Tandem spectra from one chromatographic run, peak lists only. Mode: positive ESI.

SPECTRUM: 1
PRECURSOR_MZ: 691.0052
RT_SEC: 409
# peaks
110.0683 79
120.0769 30
129.1036 30
339.2679 21
346.0116 25
347.0050 26
349.0040 24
368.1986 23
406.1862 20
425.7205 20
551.2869 21
604.0920 27
606.7794 19
612.3202 21
647.0227 100
648.0206 43
649.0054 46
691.0154 20

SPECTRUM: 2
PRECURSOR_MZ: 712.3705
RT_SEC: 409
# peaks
102.0503 33
110.0672 39
120.0776 100
121.0775 34
129.0937 65
342.1161 41
346.0108 45
355.1804 35
357.1678 35
378.1954 31
428.2291 54
457.2668 31
458.9431 29
470.2357 56
470.7413 28
485.2703 47
486.2766 37
668.9975 68

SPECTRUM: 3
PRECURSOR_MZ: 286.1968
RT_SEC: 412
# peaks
85.0236 26
92.0283 27
125.0089 15
137.0617 25
286.1980 100

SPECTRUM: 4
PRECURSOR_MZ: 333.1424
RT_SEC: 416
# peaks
100.0380 16
110.0584 28
119.0738 22
121.0719 16
123.0586 17
147.1149 22
164.0768 18
257.1100 19
269.1240 28
271.0956 18
288.0113 25
290.1314 17
298.1124 18
299.1121 19
315.1254 70
316.1284 39
317.0650 16
333.1429 100

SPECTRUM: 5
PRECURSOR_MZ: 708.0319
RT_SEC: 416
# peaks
98.0644 15
112.0756 15
267.0806 13
351.2907 12
362.9920 13
433.1657 19
462.2241 14
497.6866 14
506.0361 11
546.9802 13
603.0311 35
645.0297 18
647.0180 100
648.0621 15
649.0289 12
649.2634 13
691.0170 72
692.0161 37

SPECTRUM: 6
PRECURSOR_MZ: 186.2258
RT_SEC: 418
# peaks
128.1407 7
130.1567 100
131.1615 12
186.2231 24

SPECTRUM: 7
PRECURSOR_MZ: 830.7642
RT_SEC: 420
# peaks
118.0878 38
139.0928 34
262.1398 34
265.1203 31
293.0968 100
298.1756 45
306.1592 44
340.2054 37
353.2086 39
377.1875 37
380.1590 42
391.1880 38
392.0151 41
431.2115 37
479.1978 38
588.3300 33
634.3523 65
757.9184 37

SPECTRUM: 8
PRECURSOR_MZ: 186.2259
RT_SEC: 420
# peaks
128.1389 10
130.1562 100
131.1576 11
186.2227 22

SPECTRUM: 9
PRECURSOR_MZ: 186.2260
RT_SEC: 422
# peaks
128.1403 8
130.1565 100
131.1603 11
186.2222 16

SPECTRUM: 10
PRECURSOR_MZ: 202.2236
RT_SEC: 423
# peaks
91.0888 8
93.0641 10
98.0849 7
100.1078 100
101.1147 14
119.0752 8
142.1627 55
143.1585 17
146.1424 3
150.1309 4

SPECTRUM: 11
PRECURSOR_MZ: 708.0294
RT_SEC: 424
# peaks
113.1056 14
116.0594 11
276.9613 9
288.9495 11
303.0286 16
328.9691 10
347.0132 18
373.2284 8
425.2178 9
545.4501 9
603.0168 23
645.0274 12
647.0200 100
647.2219 10
648.0204 57
689.0016 25
690.9968 71
692.0290 50

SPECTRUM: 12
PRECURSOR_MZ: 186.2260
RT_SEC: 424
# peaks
128.1406 8
130.1573 100
131.1620 18

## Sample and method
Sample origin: Homo sapiens
Instrument: micrOTOF-Q II
Study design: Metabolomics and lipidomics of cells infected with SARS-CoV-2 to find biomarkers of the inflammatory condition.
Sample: method: HPLC-MS, micrOTOF-Q II
Study: Study on the metabolomics and lipidomics approach of cells infected by SARS-CoV-2 virus (Brazil)
